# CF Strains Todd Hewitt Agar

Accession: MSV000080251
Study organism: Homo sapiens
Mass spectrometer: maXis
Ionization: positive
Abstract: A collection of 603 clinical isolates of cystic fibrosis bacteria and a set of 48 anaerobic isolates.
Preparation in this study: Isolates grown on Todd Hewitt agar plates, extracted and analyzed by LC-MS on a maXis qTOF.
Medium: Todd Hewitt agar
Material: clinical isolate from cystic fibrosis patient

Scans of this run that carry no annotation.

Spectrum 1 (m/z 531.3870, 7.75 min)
86.099 1061 / 150.977 1367 / 151.146 971 / 182.898 1097 / 202.045 1007 / 241.158 1313 / 280.151 1025 / 317.210 1043 / 318.220 1025 / 531.388 9999

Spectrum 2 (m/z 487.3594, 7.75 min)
188.096 1627 / 189.018 1339 / 217.935 1842 / 244.983 1339 / 248.120 1363 / 283.284 1268 / 307.224 1388 / 376.836 1388 / 433.133 1411 / 487.358 9999

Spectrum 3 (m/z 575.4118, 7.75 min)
131.004 1494 / 136.122 1747 / 173.133 1570 / 203.070 1697 / 215.066 2152 / 359.263 1620 / 381.325 1620 / 402.245 1494 / 566.098 1671 / 575.412 9999

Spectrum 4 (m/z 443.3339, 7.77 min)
86.095 1346 / 112.062 1452 / 176.064 1261 / 181.120 1261 / 211.146 1239 / 277.211 1261 / 283.268 2115 / 342.177 1367 / 441.418 1239 / 443.333 9999

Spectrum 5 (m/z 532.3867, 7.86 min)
134.998 2481 / 231.164 2327 / 256.166 2519 / 290.211 2938 / 356.917 2289 / 381.202 2633 / 421.056 2289 / 475.680 2327 / 529.297 2252 / 532.391 9999

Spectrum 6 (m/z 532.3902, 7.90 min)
101.036 2579 / 117.091 4532 / 157.118 4102 / 177.110 2538 / 264.159 3399 / 290.209 3399 / 366.196 2696 / 386.922 2579 / 435.378 3241 / 532.388 9999

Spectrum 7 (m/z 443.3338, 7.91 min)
129.097 826 / 164.142 826 / 181.125 919 / 330.074 981 / 334.724 981 / 335.233 888 / 354.663 826 / 358.168 826 / 383.207 997 / 443.334 9999

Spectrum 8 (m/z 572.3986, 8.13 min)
99.080 2496 / 108.089 2529 / 117.090 9999 / 118.096 2641 / 157.122 1944 / 175.133 3078 / 233.170 2156 / 242.284 1961 / 447.290 2236 / 516.328 2301

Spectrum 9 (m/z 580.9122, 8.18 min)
108.085 8290 / 186.127 7197 / 242.155 8656 / 244.169 9999 / 291.209 7319 / 295.187 8168 / 331.203 7319 / 457.283 7197 / 478.041 7441 / 504.301 7802

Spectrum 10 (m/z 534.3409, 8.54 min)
184.982 943 / 221.108 1246 / 229.197 1094 / 344.096 1094 / 399.257 926 / 422.212 3300 / 423.225 1398 / 478.274 1246 / 508.785 926 / 534.342 9999

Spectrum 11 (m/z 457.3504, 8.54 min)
82.065 1228 / 162.948 1082 / 166.856 1114 / 200.202 889 / 259.201 1114 / 326.095 1050 / 413.246 1114 / 417.340 889 / 455.249 889 / 457.350 9999

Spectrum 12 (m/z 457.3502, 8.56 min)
95.029 900 / 135.004 1038 / 135.118 1055 / 167.141 900 / 184.885 1124 / 230.083 969 / 242.181 917 / 347.163 1090 / 413.041 1055 / 457.349 9999

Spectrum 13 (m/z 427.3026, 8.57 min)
109.073 1286 / 109.102 1604 / 131.088 1286 / 164.825 1149 / 299.256 2534 / 301.131 1327 / 317.320 1228 / 374.974 1307 / 425.287 9999 / 427.304 7328

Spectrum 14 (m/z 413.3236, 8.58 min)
97.024 891 / 100.039 1238 / 104.043 1056 / 123.082 940 / 149.098 940 / 209.062 990 / 223.042 973 / 237.040 1023 / 352.319 858 / 413.324 9999

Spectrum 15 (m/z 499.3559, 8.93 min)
87.040 1222 / 103.127 1548 / 107.052 1242 / 119.086 1242 / 184.887 1283 / 234.135 1283 / 237.134 1323 / 255.139 1385 / 335.223 2627 / 499.359 9999

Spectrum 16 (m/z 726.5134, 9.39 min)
117.088 1625 / 164.005 1817 / 175.132 1212 / 186.124 1116 / 233.171 1721 / 589.515 3581 / 685.433 9999 / 686.433 3498 / 687.440 1929 / 726.508 1955

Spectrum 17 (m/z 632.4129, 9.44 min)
87.042 1748 / 209.084 1457 / 216.136 1784 / 251.088 1985 / 272.128 1529 / 520.300 1421 / 570.382 1439 / 572.387 2568 / 630.414 1968 / 632.410 9999

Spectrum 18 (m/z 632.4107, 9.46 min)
117.092 985 / 211.102 1515 / 251.122 1147 / 290.134 1294 / 308.146 1014 / 309.157 1191 / 572.401 1177 / 574.429 985 / 630.397 2162 / 632.411 9999

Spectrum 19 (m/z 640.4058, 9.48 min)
117.089 2052 / 161.080 2407 / 188.098 1308 / 200.120 1357 / 203.127 2099 / 285.097 1228 / 637.392 8656 / 638.396 2973 / 638.478 1889 / 640.400 9999

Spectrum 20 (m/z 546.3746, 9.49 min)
139.077 2035 / 165.054 1913 / 168.100 1597 / 183.065 5366 / 185.089 1246 / 434.255 2420 / 543.422 1684 / 544.357 3210 / 544.419 1368 / 546.372 9999

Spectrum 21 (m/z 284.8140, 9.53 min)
130.064 2558 / 146.060 5395 / 147.071 3371 / 175.063 3581 / 186.054 9999 / 187.061 1372 / 188.066 1907 / 200.073 1675 / 202.092 2116 / 219.824 1511

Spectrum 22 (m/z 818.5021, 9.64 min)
191.123 1880 / 275.122 3994 / 280.088 2036 / 392.205 2115 / 398.783 1671 / 560.478 1645 / 584.367 1671 / 605.379 1697 / 758.468 3237 / 818.492 9999

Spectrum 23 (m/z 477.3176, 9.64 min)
95.085 1698 / 153.056 2929 / 311.298 1534 / 337.197 1488 / 341.320 1557 / 357.272 1488 / 365.191 2348 / 411.200 1651 / 475.352 1675 / 477.316 9999

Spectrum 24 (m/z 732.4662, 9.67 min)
184.073 1069 / 306.174 2104 / 560.315 948 / 589.517 1450 / 590.517 1221 / 591.531 1755 / 612.450 959 / 673.443 992 / 730.440 2585 / 732.467 9999

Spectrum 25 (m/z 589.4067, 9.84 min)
143.989 1357 / 149.029 1119 / 199.131 9999 / 202.079 1266 / 248.148 1651 / 286.147 1467 / 302.957 1174 / 410.919 1156 / 413.263 2917 / 544.374 1156

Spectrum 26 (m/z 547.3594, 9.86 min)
119.088 1128 / 154.120 930 / 157.083 9999 / 171.004 1950 / 219.190 915 / 231.187 975 / 266.144 960 / 413.266 6723 / 414.270 1143 / 415.279 915

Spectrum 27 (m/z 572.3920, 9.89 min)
203.126 1452 / 248.129 1538 / 266.139 4614 / 267.151 1965 / 348.142 1333 / 400.243 2324 / 460.265 1572 / 512.372 2119 / 513.380 1521 / 572.394 9999

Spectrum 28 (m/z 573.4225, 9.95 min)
241.067 1535 / 247.105 2303 / 248.094 1588 / 266.141 1431 / 331.234 2095 / 348.142 2059 / 460.275 1501 / 461.296 3613 / 462.301 1902 / 573.423 9999

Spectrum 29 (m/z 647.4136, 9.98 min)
118.971 1194 / 235.134 3942 / 263.128 1638 / 281.138 1946 / 312.326 1604 / 371.188 1211 / 535.278 1467 / 587.389 1518 / 645.484 2934 / 647.411 9999

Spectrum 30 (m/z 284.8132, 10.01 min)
71.917 1086 / 146.060 1460 / 158.067 1222 / 174.057 1426 / 175.063 6059 / 186.057 9999 / 188.070 2751 / 189.077 1867 / 198.935 1086 / 200.070 1443

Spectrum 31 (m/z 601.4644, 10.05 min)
140.992 1349 / 172.112 1008 / 176.067 884 / 263.125 1054 / 421.267 1209 / 422.308 1240 / 431.348 1163 / 437.197 899 / 559.515 884 / 601.467 9999

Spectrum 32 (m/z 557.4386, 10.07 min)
101.062 410 / 133.067 378 / 151.073 385 / 175.027 385 / 284.808 359 / 325.844 442 / 354.031 416 / 468.864 378 / 554.867 467 / 557.439 9999

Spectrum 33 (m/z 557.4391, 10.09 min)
89.057 471 / 137.126 448 / 233.148 464 / 249.101 487 / 296.909 471 / 314.223 502 / 342.773 448 / 513.343 595 / 515.321 495 / 557.440 9999

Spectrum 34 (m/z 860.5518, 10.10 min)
415.173 9999 / 416.181 2588 / 471.237 8280 / 472.242 2519 / 527.301 6308 / 528.306 4668 / 563.226 2861 / 581.239 3037 / 637.298 2295 / 860.551 5048

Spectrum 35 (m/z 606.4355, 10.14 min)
276.158 2030 / 277.165 799 / 304.158 1496 / 322.166 9999 / 323.168 1544 / 388.279 1011 / 434.289 2146 / 435.296 820 / 547.410 984 / 606.434 1798

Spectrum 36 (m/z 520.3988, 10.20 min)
149.095 1841 / 190.122 1384 / 191.108 2524 / 209.117 2368 / 232.134 2739 / 250.144 9999 / 278.137 3396 / 296.151 3352 / 408.276 1612 / 520.395 4565

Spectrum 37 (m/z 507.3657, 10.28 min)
157.081 1230 / 178.903 1423 / 184.891 1289 / 226.212 1269 / 385.673 1327 / 393.226 1404 / 395.246 2153 / 396.256 1461 / 505.348 2807 / 507.363 9999

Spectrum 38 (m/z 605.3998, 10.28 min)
382.148 1272 / 421.263 1612 / 433.253 1433 / 490.312 1720 / 493.282 2401 / 494.298 1290 / 495.271 1971 / 602.437 3029 / 603.407 3942 / 605.403 9999

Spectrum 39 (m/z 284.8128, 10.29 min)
132.041 1177 / 146.061 1255 / 147.070 1177 / 174.066 984 / 175.062 4699 / 186.055 9999 / 188.074 1225 / 199.058 801 / 200.068 2171 / 202.085 1120

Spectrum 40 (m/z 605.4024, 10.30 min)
174.016 1654 / 225.080 2312 / 490.316 4416 / 493.279 2199 / 494.280 2575 / 545.386 3139 / 546.405 1672 / 602.441 9999 / 603.442 7651 / 605.402 8910

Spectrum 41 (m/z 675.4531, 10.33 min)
87.041 2425 / 99.082 1532 / 157.124 4255 / 175.133 1979 / 177.118 1681 / 206.142 2489 / 244.184 1511 / 673.482 1744 / 673.519 3383 / 675.456 9999

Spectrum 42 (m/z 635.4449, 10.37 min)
119.879 1194 / 137.131 1211 / 224.005 1246 / 409.187 1747 / 521.310 3044 / 523.320 2353 / 632.447 1418 / 633.436 4931 / 633.483 1332 / 635.449 9999

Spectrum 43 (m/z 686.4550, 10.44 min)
87.044 2773 / 190.898 1932 / 200.123 2522 / 309.078 1682 / 519.364 2113 / 541.414 1772 / 683.496 9999 / 684.499 5341 / 684.738 1682 / 686.458 5615

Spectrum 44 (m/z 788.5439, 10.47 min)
226.952 1716 / 618.524 1402 / 727.527 3025 / 784.420 1218 / 785.510 5331 / 786.017 9999 / 786.515 7197 / 786.648 1346 / 787.026 2971 / 788.541 2805

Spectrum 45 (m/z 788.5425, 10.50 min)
397.832 745 / 401.234 745 / 618.519 843 / 727.524 1005 / 728.513 782 / 785.516 9999 / 786.012 7133 / 786.516 5014 / 787.021 2085 / 788.547 2939

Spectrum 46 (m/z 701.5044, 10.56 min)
50.034 1290 / 157.126 1952 / 331.248 1774 / 376.177 1387 / 418.248 1435 / 563.498 2323 / 564.499 1355 / 589.379 1339 / 699.451 1355 / 701.502 9999

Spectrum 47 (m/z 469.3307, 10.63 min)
116.975 6884 / 158.020 6508 / 175.035 4812 / 184.898 8300 / 239.086 4812 / 303.128 6415 / 312.998 5659 / 389.381 4904 / 467.341 5190 / 469.326 9999

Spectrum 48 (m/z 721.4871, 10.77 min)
267.085 1824 / 283.108 2104 / 285.102 2685 / 577.522 3166 / 578.520 5268 / 661.486 2124 / 662.464 1723 / 685.437 3105 / 719.478 4448 / 721.485 9999

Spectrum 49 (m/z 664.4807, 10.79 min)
440.240 1976 / 492.335 1542 / 550.371 2688 / 552.356 3696 / 553.361 2055 / 554.371 1561 / 607.418 1778 / 661.474 1561 / 662.496 9999 / 664.477 7450

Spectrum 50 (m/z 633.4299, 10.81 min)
90.975 1377 / 158.965 1094 / 175.033 1075 / 184.973 1189 / 403.121 1189 / 409.167 1339 / 409.193 1302 / 521.304 3811 / 631.398 1189 / 633.431 9999

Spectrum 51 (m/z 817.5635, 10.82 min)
271.036 2190 / 293.170 2767 / 294.173 3287 / 343.202 2218 / 395.241 2329 / 644.423 2466 / 814.535 6900 / 815.036 6575 / 815.540 5916 / 817.562 9999

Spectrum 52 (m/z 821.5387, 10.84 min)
285.131 1302 / 287.688 1501 / 381.254 1157 / 653.012 1302 / 760.518 1157 / 762.498 2966 / 817.553 4231 / 818.571 1537 / 819.530 4738 / 821.543 9999

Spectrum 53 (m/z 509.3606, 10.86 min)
133.085 782 / 256.266 850 / 268.119 796 / 283.261 864 / 285.110 769 / 397.238 1930 / 398.246 890 / 404.785 782 / 469.379 782 / 509.361 9999

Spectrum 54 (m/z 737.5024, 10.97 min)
195.103 2815 / 226.951 1968 / 239.093 2346 / 371.158 1481 / 553.394 1570 / 599.503 1660 / 733.481 3286 / 734.513 4621 / 735.503 9999 / 737.501 1643

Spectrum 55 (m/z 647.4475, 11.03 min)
190.122 2605 / 211.061 2646 / 229.068 1959 / 286.146 5048 / 406.221 2444 / 434.293 2363 / 462.281 1899 / 490.354 1878 / 587.431 2121 / 647.446 9999

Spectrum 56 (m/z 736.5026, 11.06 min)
176.077 1545 / 194.056 1642 / 203.937 1570 / 221.085 1594 / 234.147 1545 / 239.094 4663 / 322.975 1811 / 733.479 7635 / 734.495 3890 / 736.508 9999

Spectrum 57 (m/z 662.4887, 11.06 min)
87.045 1265 / 115.078 1445 / 182.900 1927 / 215.171 1566 / 239.962 1265 / 253.171 1345 / 420.304 1225 / 551.362 1526 / 660.460 2590 / 662.491 9999

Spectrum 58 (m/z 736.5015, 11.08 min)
237.077 3275 / 239.093 9999 / 240.094 1713 / 257.103 1734 / 278.121 1755 / 577.514 2290 / 673.468 2355 / 733.482 5929 / 734.483 3427 / 736.495 8864

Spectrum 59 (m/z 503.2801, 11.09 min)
87.044 1183 / 162.056 1629 / 162.995 1161 / 193.151 1428 / 250.993 1384 / 399.233 1830 / 457.280 2411 / 458.271 1853 / 501.427 1451 / 503.286 9999

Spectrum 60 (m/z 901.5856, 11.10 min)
86.093 815 / 175.131 1130 / 372.967 787 / 580.969 844 / 596.058 844 / 610.992 829 / 628.037 873 / 736.495 787 / 897.624 787 / 901.582 9999
